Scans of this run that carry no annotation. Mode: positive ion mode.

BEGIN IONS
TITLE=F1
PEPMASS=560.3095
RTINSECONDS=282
102.063 5
133.084 14
144.078 9
146.091 4
177.112 10
557.305 4
558.306 5
560.308 100
END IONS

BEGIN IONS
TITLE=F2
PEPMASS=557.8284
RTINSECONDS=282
102.063 38
133.084 100
144.075 59
146.091 33
166.087 36
177.109 52
188.102 22
284.139 35
END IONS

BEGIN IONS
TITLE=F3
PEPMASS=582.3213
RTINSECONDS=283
122.062 2
133.085 5
144.076 6
166.088 3
177.112 4
218.099 1
221.139 2
277.098 1
331.178 2
579.311 3
579.815 4
580.321 1
582.321 100
END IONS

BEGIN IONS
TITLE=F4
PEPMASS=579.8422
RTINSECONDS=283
133.085 100
144.075 70
166.087 38
177.112 57
188.101 26
199.122 20
221.138 32
435.224 16
END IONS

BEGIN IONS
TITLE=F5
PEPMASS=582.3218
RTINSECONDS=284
133.086 6
144.075 8
166.089 7
177.110 5
188.097 3
579.810 4
580.307 3
582.322 100
END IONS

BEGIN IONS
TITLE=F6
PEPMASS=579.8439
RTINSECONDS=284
133.085 100
144.075 82
166.088 36
177.113 39
188.103 57
265.158 31
END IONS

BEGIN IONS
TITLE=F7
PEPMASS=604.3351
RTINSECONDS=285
133.084 8
144.075 5
166.087 4
177.113 3
188.101 2
210.110 2
221.136 2
262.123 1
569.292 2
601.331 3
601.827 2
604.335 100
END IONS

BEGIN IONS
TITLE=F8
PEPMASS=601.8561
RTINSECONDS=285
133.085 73
144.075 82
166.091 75
177.114 100
188.105 37
221.138 42
595.326 31
END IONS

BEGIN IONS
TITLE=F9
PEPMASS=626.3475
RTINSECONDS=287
133.086 5
144.075 6
166.091 5
177.111 7
188.100 3
210.111 2
481.255 2
623.340 2
624.337 2
626.347 100
END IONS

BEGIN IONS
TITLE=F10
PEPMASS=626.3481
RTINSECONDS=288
133.086 7
144.074 7
166.087 5
177.110 7
623.327 5
624.347 7
626.349 100
END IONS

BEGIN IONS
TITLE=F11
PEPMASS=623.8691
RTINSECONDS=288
124.076 25
133.083 100
134.092 35
144.076 47
166.088 25
177.110 54
188.105 37
END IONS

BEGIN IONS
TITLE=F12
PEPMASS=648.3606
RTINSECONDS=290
133.086 11
134.089 3
144.076 8
166.088 11
177.110 9
188.103 5
221.138 3
645.346 4
645.843 4
648.362 100
END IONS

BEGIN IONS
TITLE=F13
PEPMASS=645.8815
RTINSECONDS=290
133.085 100
144.077 69
166.088 48
221.140 39
569.317 33
613.339 37
END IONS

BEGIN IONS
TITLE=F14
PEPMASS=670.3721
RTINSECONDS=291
133.083 12
144.077 9
166.089 7
188.106 6
667.370 8
670.371 100
END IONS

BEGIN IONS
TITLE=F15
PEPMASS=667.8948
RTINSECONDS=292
122.062 53
133.084 99
144.076 77
166.091 100
177.112 98
188.103 50
210.117 49
END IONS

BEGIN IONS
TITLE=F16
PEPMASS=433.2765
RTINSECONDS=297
431.226 11
433.278 100
END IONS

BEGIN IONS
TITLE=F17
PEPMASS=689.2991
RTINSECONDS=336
689.297 100
END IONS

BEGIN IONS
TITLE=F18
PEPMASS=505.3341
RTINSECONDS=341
505.333 100
END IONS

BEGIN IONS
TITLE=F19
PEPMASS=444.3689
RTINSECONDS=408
95.084 7
99.043 11
105.069 5
109.100 3
110.100 4
119.086 5
121.101 4
133.101 9
135.116 9
147.116 8
149.132 4
151.147 6
179.180 3
245.227 10
246.230 4
263.237 12
307.265 100
308.266 28
323.258 5
325.273 16
326.279 6
444.368 46
END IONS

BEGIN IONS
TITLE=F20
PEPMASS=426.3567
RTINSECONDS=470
95.085 5
307.262 100
308.266 25
309.267 8
426.357 31
END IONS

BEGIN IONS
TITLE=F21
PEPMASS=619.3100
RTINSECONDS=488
499.364 7
539.344 4
617.365 18
619.310 100
END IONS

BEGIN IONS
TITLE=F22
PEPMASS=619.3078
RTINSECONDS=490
499.360 8
500.359 2
539.354 4
617.368 16
619.308 100
END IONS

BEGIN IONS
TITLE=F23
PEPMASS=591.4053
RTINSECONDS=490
133.083 5
177.113 6
247.203 4
591.405 100
END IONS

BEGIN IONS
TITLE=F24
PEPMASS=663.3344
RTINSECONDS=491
133.087 2
543.384 6
583.372 2
661.401 3
663.336 100
END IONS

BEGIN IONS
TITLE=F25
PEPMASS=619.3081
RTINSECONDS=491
499.359 14
617.365 7
619.309 100
END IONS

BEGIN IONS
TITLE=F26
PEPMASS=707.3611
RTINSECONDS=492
587.411 4
607.424 3
705.420 3
707.360 100
END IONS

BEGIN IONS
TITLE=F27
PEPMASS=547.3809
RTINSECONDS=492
133.083 8
166.088 6
177.112 5
247.205 6
451.227 6
495.246 5
547.379 100
END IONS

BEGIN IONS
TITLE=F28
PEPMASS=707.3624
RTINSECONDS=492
605.420 3
606.420 3
607.429 7
705.441 3
707.362 100
END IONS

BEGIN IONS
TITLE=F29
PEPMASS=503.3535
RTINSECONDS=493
133.086 4
188.100 3
407.196 4
495.253 5
501.244 4
503.355 100
END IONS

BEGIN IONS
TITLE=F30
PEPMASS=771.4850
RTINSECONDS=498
771.485 100
END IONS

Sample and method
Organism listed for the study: Homo sapiens
Acquired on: maXis
Health: no asthma
Material: child mattress dust
Title: Mattress Dust
Accession: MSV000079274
